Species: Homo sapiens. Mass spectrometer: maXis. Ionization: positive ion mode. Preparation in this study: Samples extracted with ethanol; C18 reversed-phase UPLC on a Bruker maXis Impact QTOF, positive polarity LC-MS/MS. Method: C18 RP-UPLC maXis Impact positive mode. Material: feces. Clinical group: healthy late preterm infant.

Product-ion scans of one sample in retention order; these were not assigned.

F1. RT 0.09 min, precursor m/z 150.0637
below 10%	96.052; 99.004; 150.062
10-30%	106.039
above 30% of base peak	77.039; 95.050; 105.035

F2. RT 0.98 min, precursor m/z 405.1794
below 10%	181.054; 200.066; 218.078; 227.059; 236.088; 246.073; 341.166; 359.174
above 30% of base peak	199.064; 217.075; 235.085; 245.069; 263.081

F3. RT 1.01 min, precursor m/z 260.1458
below 10%	107.086; 109.044; 127.051; 143.102; 151.070; 173.047; 215.022; 218.077; 221.065; 235.083
10-30%	125.095; 144.060; 162.080; 199.063
above 30% of base peak	118.047; 171.086; 180.092; 217.074

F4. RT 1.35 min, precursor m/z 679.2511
below 10%	307.113; 324.141; 367.148
10-30%	338.109; 366.139
above 30% of base peak	337.103; 365.135

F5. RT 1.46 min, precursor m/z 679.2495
below 10%	367.143
10-30%	338.107; 366.137
above 30% of base peak	337.105; 365.135

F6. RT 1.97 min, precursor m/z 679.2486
10-30%	338.104; 366.138
above 30% of base peak	337.104; 365.135

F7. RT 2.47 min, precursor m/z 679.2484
below 10%	338.107; 367.137
10-30%	366.139
above 30% of base peak	337.104; 365.136

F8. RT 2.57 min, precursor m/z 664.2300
below 10%	107.068; 114.001; 161.046; 164.052; 175.059; 191.081; 193.052; 218.027; 305.095; 333.089; 352.115
10-30%	211.071; 351.118
above 30% of base peak	106.065; 160.042; 174.054; 192.047; 350.116

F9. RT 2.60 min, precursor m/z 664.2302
below 10%	107.069; 114.000; 161.046; 164.053; 175.056; 191.080; 193.051; 218.027; 305.094; 333.089; 352.113
10-30%	211.070; 351.118
above 30% of base peak	106.065; 160.042; 174.055; 192.047; 350.115

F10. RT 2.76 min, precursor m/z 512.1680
10-30%	96.044; 106.065; 144.067; 161.068; 164.052; 174.055; 193.049; 216.103; 232.096; 250.107; 279.212; 477.151
above 30% of base peak	160.043; 184.076; 192.047; 428.126; 429.131; 476.150

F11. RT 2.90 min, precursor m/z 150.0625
below 10%	78.044; 106.036; 150.062
10-30%	77.039; 95.050
above 30% of base peak	105.034

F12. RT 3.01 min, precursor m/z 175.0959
below 10%	83.086; 91.056; 105.048; 129.051; 145.076
10-30%	156.062; 173.070
above 30% of base peak	104.049; 128.049; 155.060

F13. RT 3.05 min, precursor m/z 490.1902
10-30%	131.087; 145.099; 147.116; 157.101; 159.117; 197.132; 199.146; 251.178; 254.198; 257.136; 269.188; 351.161; 353.247; 372.198; 488.175
above 30% of base peak	253.194; 271.203; 390.209

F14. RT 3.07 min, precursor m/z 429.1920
below 10%	131.085; 147.117; 157.102; 197.129; 213.163; 267.209; 279.210; 313.215
10-30%	133.101; 145.101; 159.115; 253.195; 267.155; 283.205; 295.205; 297.221; 332.227
above 30% of base peak	331.225

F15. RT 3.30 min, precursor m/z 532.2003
10-30%	147.116; 208.063; 253.194; 336.239
above 30% of base peak	126.021; 145.100; 157.100; 159.116; 277.194; 295.203; 313.215; 317.225; 335.235; 353.245; 411.182; 460.248; 461.250; 478.258

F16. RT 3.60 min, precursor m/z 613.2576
below 10%	126.054; 138.055; 168.066; 186.076; 204.085; 222.058; 406.204; 452.223; 470.231; 570.238; 577.232; 588.166; 588.254; 596.247
10-30%	489.242; 595.247
above 30% of base peak	488.244; 613.259

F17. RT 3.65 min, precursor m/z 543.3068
below 10%	84.081; 382.309; 447.346
10-30%	463.351
above 30% of base peak	130.086; 445.340; 446.343; 543.307

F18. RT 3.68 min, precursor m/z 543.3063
below 10%	84.081; 131.089; 337.101; 382.307; 447.345; 464.354
10-30%	463.350
above 30% of base peak	130.086; 445.340; 446.343; 543.306

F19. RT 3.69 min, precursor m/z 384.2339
below 10%	279.209; 366.022
10-30%	105.034; 133.102; 137.059; 145.100; 147.117; 149.059; 157.100; 167.071; 179.001; 197.010; 247.084; 347.011
above 30% of base peak	215.021; 267.053; 285.064; 365.019

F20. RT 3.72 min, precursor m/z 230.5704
below 10%	77.039; 95.049; 106.036; 150.062; 160.990; 163.027; 198.014; 216.025
10-30%	179.001
above 30% of base peak	105.034; 149.059; 197.011; 215.021

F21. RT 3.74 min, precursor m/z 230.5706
below 10%	77.039; 150.063; 163.028; 181.038; 198.016; 216.024
10-30%	95.049; 106.037; 160.990; 179.001
above 30% of base peak	105.034; 149.059; 197.011; 215.021

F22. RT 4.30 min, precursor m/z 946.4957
below 10%	338.255; 464.267; 482.277; 499.288; 516.297
10-30%	337.251; 463.267; 481.278; 498.286
above 30% of base peak	462.265; 480.275

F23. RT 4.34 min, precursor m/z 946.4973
below 10%	338.253; 464.266; 499.289; 516.296
10-30%	337.251; 463.268; 481.277; 498.285
above 30% of base peak	462.265; 480.275

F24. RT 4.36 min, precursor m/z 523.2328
below 10%	121.101; 133.101; 145.101; 147.117; 159.116; 169.050; 337.253; 427.270; 444.279; 466.273
10-30%	443.276
above 30% of base peak	425.265; 426.270; 523.234

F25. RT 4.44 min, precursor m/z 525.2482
below 10%	126.055; 144.065; 173.130; 256.212; 283.242
10-30%	133.101; 138.054; 145.099; 147.116; 159.117; 168.065; 186.076; 204.086; 426.271; 443.276
above 30% of base peak	255.209; 425.267; 523.232

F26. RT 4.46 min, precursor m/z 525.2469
below 10%	135.116; 149.132; 444.277
10-30%	133.101; 138.054; 145.100; 147.115; 157.100; 159.118; 161.133; 204.086; 253.194; 256.213; 426.271
above 30% of base peak	255.209; 425.266; 443.276; 523.234

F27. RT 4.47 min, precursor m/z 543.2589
below 10%	121.101; 135.115; 157.101; 161.132; 173.131; 199.147; 204.085; 283.205; 353.175; 391.260; 409.270
10-30%	133.101; 138.054; 145.100; 147.116; 159.116; 256.214
above 30% of base peak	255.209

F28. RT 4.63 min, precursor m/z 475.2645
below 10%	117.090; 164.077; 240.129; 255.208; 282.226; 300.237
10-30%	105.033; 281.224; 299.234
above 30% of base peak	163.074; 239.126

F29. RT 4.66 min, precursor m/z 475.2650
below 10%	147.116; 149.132; 159.116; 163.149; 164.078; 175.147; 201.163; 281.225; 299.235; 321.254; 339.266; 340.269
10-30%	105.033; 117.090; 356.292; 357.295
above 30% of base peak	163.074; 239.125

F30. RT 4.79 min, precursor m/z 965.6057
below 10%	338.253; 414.288; 432.298; 449.306; 465.282; 482.290
10-30%	337.250; 413.285; 431.295; 464.280; 467.316
above 30% of base peak	412.281; 430.292; 448.302; 466.313

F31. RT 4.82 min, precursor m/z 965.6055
below 10%	319.241; 338.252; 414.291; 432.299; 449.306; 482.289
10-30%	337.250; 413.285; 431.295; 465.282; 467.316
above 30% of base peak	412.282; 430.292; 448.302; 464.279; 466.312

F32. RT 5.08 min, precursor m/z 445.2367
below 10%	125.096; 133.102; 157.100; 185.133; 259.151; 333.092; 387.228; 430.297
10-30%	107.085; 145.100; 159.115; 227.126; 227.176; 275.109; 309.257
above 30% of base peak	149.059; 429.296; 445.236

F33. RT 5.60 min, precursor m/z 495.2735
above 30% of base peak	95.085; 105.068; 109.100; 119.085; 121.098; 133.100; 145.099; 147.116; 149.061; 157.101; 159.116; 163.075; 165.090; 201.163; 205.119; 253.191; 261.106; 351.158

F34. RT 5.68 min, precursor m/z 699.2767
below 10%	133.084; 135.113; 137.025; 165.086; 503.234; 555.260; 562.179; 564.263; 565.261; 573.270; 620.296; 696.292; 696.348; 697.297; 697.416
10-30%	562.252; 563.257
above 30% of base peak	699.276

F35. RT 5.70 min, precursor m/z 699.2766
below 10%	81.002; 137.025; 204.083; 227.124; 331.129; 387.181; 503.238; 564.263; 565.266; 573.263; 697.333
10-30%	562.249; 563.256
above 30% of base peak	699.276

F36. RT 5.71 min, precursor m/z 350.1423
10-30%	105.068; 233.075; 233.104; 243.119
above 30% of base peak	81.001; 137.025; 147.115; 222.112; 223.117; 229.122; 234.110; 235.118; 240.113; 241.119; 242.113; 252.125; 311.122; 320.132

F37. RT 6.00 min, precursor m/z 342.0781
below 10%	77.039; 95.049; 106.035; 150.061; 163.073; 168.992; 176.997; 194.971; 195.008; 220.987; 230.994; 265.010
10-30%	150.983; 212.982; 238.997; 283.023
above 30% of base peak	105.033; 149.058

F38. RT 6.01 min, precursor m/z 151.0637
below 10%	78.042; 96.052
10-30%	77.039; 106.037; 149.058
above 30% of base peak	95.049; 105.034

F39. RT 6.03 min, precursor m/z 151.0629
below 10%	78.042; 96.052
10-30%	77.039; 106.037; 149.058
above 30% of base peak	95.049; 105.034

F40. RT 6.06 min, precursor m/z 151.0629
below 10%	78.042; 96.052
10-30%	77.039; 106.037; 149.058
above 30% of base peak	95.048; 105.034

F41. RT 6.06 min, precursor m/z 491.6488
below 10%	106.036; 150.061; 179.000; 197.009; 267.050; 285.060; 345.060; 389.085; 476.103
10-30%	215.020; 335.095; 371.075; 475.100
above 30% of base peak	105.032; 149.058; 334.092

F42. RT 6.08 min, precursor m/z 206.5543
below 10%	116.999; 168.991; 180.004; 198.014
10-30%	77.039; 95.048; 150.981; 160.988
above 30% of base peak	105.033; 178.999; 197.009

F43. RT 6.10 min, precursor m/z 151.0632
below 10%	96.050
10-30%	77.038; 106.037; 149.057
above 30% of base peak	95.049; 105.034

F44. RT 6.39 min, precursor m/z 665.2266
below 10%	353.121
10-30%	338.103; 352.118
above 30% of base peak	337.100; 351.115

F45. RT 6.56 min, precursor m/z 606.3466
below 10%	173.069; 325.135
10-30%	128.051; 175.083; 189.066; 201.064; 235.071; 259.067; 307.106; 334.087; 337.100; 344.290
above 30% of base peak	106.064; 160.040; 174.055; 191.082; 324.131; 333.084

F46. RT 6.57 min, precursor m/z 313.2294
below 10%	125.058; 150.061
10-30%	313.230
above 30% of base peak	105.032; 149.058

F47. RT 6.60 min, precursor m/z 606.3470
10-30%	128.051; 163.074; 201.064; 235.072; 259.070; 262.109; 307.108; 334.087; 366.134; 438.714
above 30% of base peak	106.064; 160.040; 174.056; 191.082; 261.106; 324.132; 333.087; 365.130

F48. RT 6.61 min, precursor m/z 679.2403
below 10%	335.212
10-30%	338.102; 366.133
above 30% of base peak	337.099; 365.130

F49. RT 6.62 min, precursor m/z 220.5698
below 10%	106.035; 132.972; 151.984; 160.987; 186.999; 198.019; 209.021; 214.987; 216.022
10-30%	77.039; 95.048; 150.980; 168.992; 178.999
above 30% of base peak	105.033; 197.010; 215.020

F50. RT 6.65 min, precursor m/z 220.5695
below 10%	56.968; 148.986; 151.983; 161.096; 169.997; 198.009
10-30%	77.038; 95.048; 150.982; 160.986; 168.991
above 30% of base peak	105.032; 178.998; 197.010; 215.020

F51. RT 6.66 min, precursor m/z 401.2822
below 10%	121.101; 133.100; 149.131; 164.077; 175.146; 255.204; 399.273; 399.304
10-30%	105.033; 163.073
above 30% of base peak	401.280

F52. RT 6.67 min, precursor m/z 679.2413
below 10%	335.213; 676.396; 676.894
10-30%	338.103; 366.134
above 30% of base peak	337.099; 365.131

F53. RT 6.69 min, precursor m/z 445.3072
below 10%	85.029; 95.083; 105.032; 107.048; 135.078; 149.059; 151.108; 163.073; 163.108; 173.130; 203.175; 205.124; 437.182
10-30%	419.176; 442.345; 443.302
above 30% of base peak	445.308

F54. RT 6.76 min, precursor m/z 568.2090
below 10%	193.083; 227.172
10-30%	105.033; 150.061
above 30% of base peak	149.058

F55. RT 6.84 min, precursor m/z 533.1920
below 10%	106.035; 197.009; 319.043; 363.124; 522.142
10-30%	149.057; 164.076; 215.019; 301.104; 381.095; 400.108; 504.133; 521.138
above 30% of base peak	105.032; 163.073; 362.122; 399.104; 503.129

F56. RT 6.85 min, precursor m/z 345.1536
below 10%	106.036
10-30%	164.076
above 30% of base peak	105.032; 163.073

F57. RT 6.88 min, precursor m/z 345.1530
below 10%	106.035
10-30%	164.076
above 30% of base peak	105.032; 163.073

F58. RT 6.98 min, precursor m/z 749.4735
10-30%	121.067; 124.083; 144.079; 147.082; 165.093; 166.093; 221.141; 407.208; 451.234; 495.262; 747.468
above 30% of base peak	89.061; 133.088; 177.114; 247.209; 291.236; 746.450; 746.956

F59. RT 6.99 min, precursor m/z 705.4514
10-30%	102.069; 124.083; 144.079; 155.102; 165.093; 166.092; 365.140; 407.210; 451.236; 703.432
above 30% of base peak	89.062; 121.067; 133.088; 177.114; 247.209; 291.236; 702.422; 702.926

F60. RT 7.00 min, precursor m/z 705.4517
10-30%	121.067; 124.084; 144.081; 147.084; 165.094; 166.095; 248.214; 365.144; 407.211; 451.239; 703.435
above 30% of base peak	89.062; 133.089; 177.116; 247.211; 291.238; 702.428; 702.930

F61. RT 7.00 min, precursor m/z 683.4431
10-30%	102.071; 124.084; 144.080; 147.084; 165.094; 166.095; 248.214; 407.213; 451.238; 681.421
above 30% of base peak	89.062; 121.068; 133.089; 177.116; 247.211; 291.237; 680.415; 680.919

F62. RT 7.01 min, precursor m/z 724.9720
10-30%	87.047; 102.071; 121.067; 124.084; 144.081; 147.084; 165.095; 166.094; 188.107; 221.143; 407.211; 451.239; 495.266
above 30% of base peak	89.062; 133.089; 177.116; 247.211; 291.238

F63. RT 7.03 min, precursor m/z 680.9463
10-30%	87.047; 121.068; 124.085; 144.081; 147.085; 165.095; 166.094; 188.108; 337.111; 407.213; 451.240; 495.266
above 30% of base peak	89.063; 133.089; 177.117; 247.211; 291.239; 365.145

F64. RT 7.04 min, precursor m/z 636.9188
10-30%	102.071; 124.084; 147.084; 165.095; 166.095; 188.107; 221.144; 248.216; 407.214; 451.240; 495.270
above 30% of base peak	89.062; 121.068; 133.090; 144.081; 177.116; 247.211; 291.239

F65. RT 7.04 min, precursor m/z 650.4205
10-30%	121.068; 144.081; 147.083; 149.100; 165.095; 166.095; 184.077; 363.186; 495.267; 647.391
above 30% of base peak	89.062; 133.089; 177.116; 247.212; 291.239; 337.112; 407.213; 451.240

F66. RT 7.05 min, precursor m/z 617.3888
below 10%	89.062; 121.067; 144.080; 147.084; 165.094; 166.095; 177.116; 247.210; 291.238; 451.241; 477.998; 558.026; 614.877; 615.378
10-30%	133.089; 540.017; 614.375
above 30% of base peak	617.384

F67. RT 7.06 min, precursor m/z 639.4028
below 10%	89.063; 102.071; 121.068; 144.080; 147.084; 165.094; 166.095; 177.116; 247.211; 291.238; 407.212; 451.239; 495.268; 636.890; 637.393
10-30%	133.089; 636.389
above 30% of base peak	639.398

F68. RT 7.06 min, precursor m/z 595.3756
below 10%	89.063; 121.067; 124.084; 133.089; 144.081; 147.085; 165.095; 166.094; 177.116; 247.211; 291.239; 407.212; 451.240; 495.267; 592.862; 593.366
10-30%	592.361
above 30% of base peak	595.370

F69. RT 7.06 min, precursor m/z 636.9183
10-30%	147.084; 149.099; 165.095; 166.094; 188.107; 221.142; 407.212; 451.240; 495.268; 633.428
above 30% of base peak	89.062; 121.067; 133.089; 144.080; 177.116; 247.211; 291.237; 337.112

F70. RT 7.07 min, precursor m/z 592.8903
10-30%	102.070; 144.080; 147.083; 149.099; 165.095; 166.094; 221.142; 248.216; 407.212; 451.238; 495.266; 589.407
above 30% of base peak	89.062; 121.067; 133.089; 177.117; 247.211; 291.238

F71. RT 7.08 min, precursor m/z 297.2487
below 10%	79.057; 83.088; 91.057; 121.103; 123.120; 127.115; 137.135; 153.131; 279.236
10-30%	81.072; 93.073; 107.088; 109.103; 135.120; 155.146; 170.129
above 30% of base peak	95.088; 169.126

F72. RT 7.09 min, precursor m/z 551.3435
below 10%	89.062; 121.068; 124.084; 133.089; 144.080; 147.084; 165.094; 166.094; 177.117; 247.212; 291.238; 407.213; 451.241; 495.266; 548.836; 549.337
10-30%	548.333
above 30% of base peak	551.342

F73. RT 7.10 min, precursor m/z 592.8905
10-30%	144.080; 149.099; 165.094; 166.095; 221.144; 297.245; 407.211; 495.267; 589.403; 590.408
above 30% of base peak	89.062; 121.068; 133.089; 147.083; 177.116; 247.211; 291.237; 451.240

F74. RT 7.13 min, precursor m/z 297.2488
below 10%	69.073; 79.057; 83.089; 113.062; 141.130; 169.127; 184.145
10-30%	81.073; 93.072; 107.088; 109.104; 121.104; 135.120; 153.131; 251.242
above 30% of base peak	95.088; 169.162; 183.142
